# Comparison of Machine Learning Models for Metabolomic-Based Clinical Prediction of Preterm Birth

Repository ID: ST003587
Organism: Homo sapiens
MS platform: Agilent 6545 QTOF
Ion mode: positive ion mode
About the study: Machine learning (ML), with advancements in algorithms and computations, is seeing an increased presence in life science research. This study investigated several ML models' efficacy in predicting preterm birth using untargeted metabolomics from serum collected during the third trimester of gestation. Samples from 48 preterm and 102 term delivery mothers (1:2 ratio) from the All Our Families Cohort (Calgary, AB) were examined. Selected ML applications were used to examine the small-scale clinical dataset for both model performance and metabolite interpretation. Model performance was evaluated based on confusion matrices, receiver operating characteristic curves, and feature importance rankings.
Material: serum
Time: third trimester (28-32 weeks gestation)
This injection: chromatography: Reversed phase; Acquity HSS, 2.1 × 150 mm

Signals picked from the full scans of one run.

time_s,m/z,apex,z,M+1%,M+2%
450,251.124,6.8e3,-,-,-
451,237.146,1.0e4,-,-,-
452,283.151,7.8e4,1,9,1
453,337.161,7.9e3,1,15,-
454,184.169,1.1e4,1,12,-
454,407.203,2.5e4,1,14,-
456,158.153,5.8e3,1,9,-
457,214.120,8.6e4,1,8,1
457,192.139,7.6e4,1,8,-
458,301.140,7.7e3,1,13,-
459,421.182,6.9e3,1,18,-
460,288.289,8.3e3,1,16,-
461,277.140,5.6e3,1,14,-
462,355.208,5.8e4,1,12,1
463,228.196,5.7e3,1,15,-
463,250.178,7.5e4,1,9,1
464,279.156,5.5e3,1,14,-
465,311.182,4.6e4,1,10,1
466,304.284,1.7e4,1,13,-
466,451.229,9.5e3,1,16,4
466,351.176,8.9e3,1,16,-
468,255.167,6.2e3,1,9,-
471,158.154,3.0e4,1,7,-
472,230.248,1.1e4,1,12,-
472,483.255,5.2e3,1,19,-
473,304.284,1.3e4,1,13,-
473,228.268,9.3e3,1,13,-
474,403.265,6.0e3,1,18,-
475,447.290,5.5e3,1,18,-
475,207.135,1.2e4,1,12,-
478,149.514,2.1e4,-,-,-
478,241.029,1.6e4,1,8,3
478,170.028,1.5e4,2,20,-
478,238.020,6.4e3,2,20,-
478,258.534,6.1e3,2,29,-
478,321.166,6.9e3,1,13,-
478,224.074,2.7e4,1,7,3
479,303.156,1.1e4,1,16,-
479,407.203,1.9e5,1,16,2
481,271.188,4.6e4,1,9,1
482,277.140,6.5e3,1,14,-
485,297.167,1.7e4,1,12,-
486,167.085,9.1e3,1,11,-
487,407.203,1.5e5,1,16,1
488,221.150,7.0e3,1,10,-
489,255.156,1.8e4,1,9,-
494,263.161,1.3e4,1,12,-
495,220.134,3.4e5,1,10,1
495,174.128,7.7e4,1,7,-
496,409.162,7.5e4,1,17,2
497,405.187,7.9e3,1,16,-
498,391.208,1.8e4,-,-,-
498,325.198,4.0e4,1,11,1
500,172.169,2.3e4,1,9,-
502,254.120,5.8e3,1,15,-
503,311.145,5.6e3,1,15,-
503,263.161,1.2e4,1,12,-
503,391.209,3.1e5,1,18,2
503,759.427,8.1e3,1,35,8
503,369.226,6.8e3,1,21,-
503,351.215,6.2e3,1,19,5
505,367.172,1.2e4,1,14,-
505,531.219,2.1e4,1,19,3
505,463.231,6.1e3,1,21,-
505,245.079,2.9e5,1,10,1
505,149.023,4.9e4,1,6,1
505,223.096,1.2e4,1,10,-
505,151.538,7.0e3,2,18,-
506,177.055,1.7e4,1,7,-
508,505.333,6.2e3,1,19,4
508,437.192,5.7e3,1,23,-
510,461.307,7.4e3,1,21,-
512,363.176,1.1e4,1,13,-
512,409.219,3.2e4,1,14,2
512,369.226,5.7e3,1,19,-
513,222.149,3.1e5,1,10,1
513,176.143,1.5e4,1,10,-
515,221.151,5.8e3,-,-,-
516,437.193,6.0e4,1,17,2
516,417.281,8.3e3,1,18,-
517,395.202,8.5e3,1,16,-
517,347.182,8.2e3,1,15,-
518,333.167,3.0e4,1,11,-
522,277.176,1.2e4,1,11,-
522,311.183,3.5e5,1,13,1
522,289.200,1.0e4,1,13,-
523,383.240,1.7e5,1,14,1
526,309.159,1.1e4,1,15,-
529,391.209,3.1e5,1,19,1
531,777.393,6.1e3,1,34,8
532,409.175,1.8e5,1,16,2
532,387.192,2.0e4,1,13,2
532,194.118,7.1e3,1,10,-
534,651.427,5.4e3,1,24,-
534,323.146,6.0e3,1,15,-
536,316.187,5.8e3,1,16,-
537,607.401,7.1e3,1,23,-
537,411.204,5.2e3,1,17,-
537,331.150,7.0e3,1,15,-
538,241.177,5.5e3,1,11,-
538,425.213,1.5e4,1,17,3
540,437.193,5.6e5,1,24,3
540,415.211,4.5e4,1,18,2
540,432.237,3.1e4,1,18,2
540,851.397,2.5e4,1,40,8
541,453.166,9.4e3,1,19,7
541,460.268,1.7e4,1,20,4
541,468.307,1.3e4,1,17,2
542,563.375,8.4e3,-,-,-
543,805.412,1.0e4,1,35,10
543,391.208,9.4e4,1,14,-
545,270.148,7.2e4,1,12,1
546,236.165,1.8e5,1,11,-
546,519.348,1.0e4,-,-,-
548,190.159,5.9e3,1,14,-
552,475.322,1.0e4,1,19,4
552,517.172,1.1e5,1,15,2
552,410.255,6.0e3,-,-,-
553,337.234,7.0e4,1,13,1
554,467.260,1.8e4,1,16,3
555,306.263,1.6e4,1,11,-
556,311.218,2.9e4,1,11,1
557,249.182,5.8e4,1,10,1
558,315.156,1.5e4,1,12,-
559,335.183,2.2e5,1,14,1
560,431.296,7.8e3,1,17,-
561,494.323,1.6e4,1,19,3
561,709.469,7.0e3,-,-,-
563,331.151,1.1e4,1,13,3
564,437.193,6.3e4,1,17,2
564,253.140,1.5e4,1,9,-
564,357.278,6.3e3,1,20,-
564,527.328,5.1e3,2,50,-
566,303.156,1.9e4,1,12,-
567,665.443,1.0e4,1,28,6
568,485.145,5.7e3,1,15,-
569,505.315,6.6e3,1,16,-
570,483.302,8.0e3,-,-,-
572,359.218,6.3e3,1,18,-
572,279.646,7.7e3,2,34,-
572,520.339,6.4e4,1,20,2
572,542.320,2.2e4,1,19,-
572,279.156,5.5e3,-,-,-
573,621.417,1.1e4,-,-,-
575,357.277,5.1e3,1,20,-
575,544.338,8.6e3,1,23,5
575,461.289,8.7e3,2,43,-
579,525.302,3.0e4,1,24,4
579,478.291,9.9e3,1,19,4
579,453.244,1.1e4,1,18,3
580,577.391,1.1e4,1,27,5
580,363.177,8.1e3,1,14,5
580,439.276,8.6e3,-,-,-
581,502.291,5.6e3,1,23,-
582,590.320,6.9e3,1,23,4
583,520.340,5.0e5,1,28,3
583,542.322,4.4e5,1,28,-
583,279.646,3.6e4,2,24,-
583,539.312,1.0e4,2,52,-
583,568.336,7.0e3,1,25,6
583,104.107,6.0e3,1,6,-
583,610.307,5.3e3,1,22,-
585,544.338,8.5e4,1,20,2
585,291.646,5.8e3,2,28,-
585,566.321,6.4e4,1,21,-
585,299.218,1.1e4,1,12,-
586,431.296,6.5e3,1,18,-
586,453.244,5.4e3,1,19,-
587,343.244,1.2e4,1,13,-
587,387.270,1.0e4,1,15,-
587,241.177,5.8e4,1,7,1
587,417.263,6.5e3,2,38,-
589,411.270,6.3e3,1,20,-
589,556.349,6.0e3,2,50,-
589,533.364,8.2e3,-,-,-
589,273.109,6.1e3,1,11,-
590,534.336,8.9e3,2,48,-
590,395.250,6.1e3,2,40,-
591,279.194,6.3e3,1,14,-
591,767.511,6.2e3,-,-,-
594,496.339,3.5e4,1,17,2
594,518.320,9.7e3,1,20,-
595,267.646,5.6e3,2,30,-
595,512.323,9.5e3,2,53,-
597,723.485,1.0e4,-,-,-
598,489.338,5.1e3,-,-,-
599,291.195,4.1e4,1,12,1
599,276.158,1.4e4,1,12,-
599,347.182,1.1e5,1,12,1
599,325.200,1.5e4,1,13,-
601,490.310,1.1e4,2,46,-
602,454.291,9.6e3,1,17,-
603,607.383,5.3e3,2,60,-
604,679.459,1.0e4,1,27,-
604,468.297,1.1e4,2,44,-
607,496.340,3.5e5,1,24,2
607,518.322,3.0e5,1,24,3
607,267.647,3.0e4,2,20,-
607,515.312,7.2e3,2,50,-
607,104.106,5.3e3,-,-,-
608,546.354,2.2e4,1,20,4
608,568.336,2.0e4,1,19,4
610,289.153,2.9e4,1,7,-
610,585.370,6.0e3,2,57,-
612,635.432,8.3e3,1,26,5
613,446.284,1.0e4,2,44,-
613,563.357,8.1e3,2,56,-
614,522.354,6.0e3,1,23,-
615,343.224,8.0e4,1,15,1
615,366.299,6.3e3,1,20,-
618,424.271,8.5e3,2,44,-
619,349.197,1.2e4,1,14,-
620,541.344,1.0e4,2,51,-
622,235.169,6.6e3,1,15,-
622,591.406,5.7e3,1,23,-
623,309.205,2.2e4,1,12,2
623,331.187,6.1e3,1,17,-
625,553.334,6.0e4,1,23,3
625,519.331,1.0e4,2,48,-
627,522.355,7.6e4,1,20,2
627,269.208,3.6e4,1,10,1
627,544.336,2.4e4,1,20,3
627,445.312,8.3e3,1,19,-
627,280.654,7.5e3,-,-,-
627,313.234,2.4e4,1,12,1
628,401.286,1.4e4,1,18,2
628,357.260,1.6e4,1,14,-
630,481.276,6.6e4,1,19,2
631,299.162,2.1e5,1,12,1
631,322.237,8.0e4,1,14,1
631,294.206,2.7e4,1,13,1
631,221.117,2.6e4,1,9,-
631,575.332,6.4e3,1,30,7
632,614.391,5.3e3,2,60,-
633,497.318,1.1e4,-,-,-
633,737.500,6.1e3,1,31,-
638,592.378,6.5e3,1,23,-
638,475.305,9.9e3,2,43,-
643,570.365,7.2e3,2,55,-
647,453.292,8.2e3,1,13,-
647,331.187,5.5e3,1,18,-
650,548.352,7.3e3,2,56,-
650,90.507,6.8e3,-,-,-
655,291.228,9.4e3,1,15,-
656,495.292,7.9e3,1,21,3
657,301.141,1.2e5,1,10,1
658,526.339,6.2e3,2,52,-
662,379.187,6.1e3,1,20,-
662,331.187,1.8e4,1,15,2
663,504.326,6.0e3,2,54,-
664,349.176,1.0e4,1,17,-
665,327.228,6.2e3,1,19,-
668,327.249,6.8e3,1,14,-
668,283.223,5.2e3,1,12,-
673,482.313,5.2e3,-,-,-
700,425.213,7.6e3,1,16,-
707,309.202,1.2e4,1,13,-
715,144.982,7.5e3,-,-,-
722,489.353,7.3e3,1,21,-
723,437.286,3.3e4,1,15,2
723,367.188,1.1e4,1,14,31
733,385.166,9.6e3,1,20,29
737,352.177,6.1e3,1,17,33
742,361.166,1.9e4,1,16,31
747,682.362,2.9e4,1,27,4
749,659.286,2.7e4,1,22,3
749,337.166,1.7e4,-,-,-
749,727.273,6.9e3,1,28,-
750,463.338,1.0e4,1,20,-
750,559.395,5.3e3,1,27,-
750,513.353,7.8e3,1,23,-
750,485.321,5.2e3,1,21,-
750,535.396,1.7e4,1,22,5
750,489.353,7.7e3,1,24,-
751,557.378,5.6e3,1,25,-
751,531.362,5.6e3,1,26,-
752,509.380,1.8e4,1,21,4
752,487.338,7.0e3,1,23,-
752,522.596,1.2e4,1,28,-
753,121.051,2.8e4,-,-,-
772,550.627,1.2e4,-,-,-
774,514.445,5.3e3,1,29,-
778,491.370,2.1e4,1,20,-
778,513.352,8.5e3,1,24,-
778,591.385,5.2e3,1,27,6
778,561.412,6.0e4,1,23,-
778,583.393,1.4e4,1,26,-
778,537.411,5.7e3,1,26,-
780,563.428,2.1e5,1,29,4
780,585.409,6.5e4,1,25,3
780,607.390,7.3e3,1,27,6
780,515.369,5.7e3,1,26,-
787,513.351,1.3e4,1,24,-
788,617.473,5.6e3,1,29,12
789,535.395,9.4e3,1,25,4
789,563.428,1.3e5,1,27,3
789,491.370,4.8e4,1,20,3
790,585.409,3.9e4,1,25,4
847,617.474,1.7e4,1,30,8
847,519.401,1.3e4,1,23,4
847,542.476,5.4e3,1,33,-
848,423.250,1.3e4,1,18,32
856,144.982,7.8e3,-,-,-
877,585.269,1.5e4,1,23,4
884,338.341,9.3e3,1,21,-
885,98.961,1.6e4,-,-,-
885,143.959,1.3e4,-,-,-
885,186.981,1.0e4,1,8,-
885,99.969,6.3e3,-,-,-
885,184.986,3.3e4,-,-,-
885,90.507,2.6e4,-,-,-
885,201.976,1.4e4,1,5,33
885,91.504,9.1e3,-,-,-
886,100.956,5.1e3,-,-,-
886,69.994,9.9e3,-,-,-
892,281.247,9.3e3,1,14,-
892,619.489,8.1e3,-,-,-
892,653.427,7.0e3,1,34,-
905,619.489,5.8e3,-,-,-
920,121.051,2.5e4,-,-,-
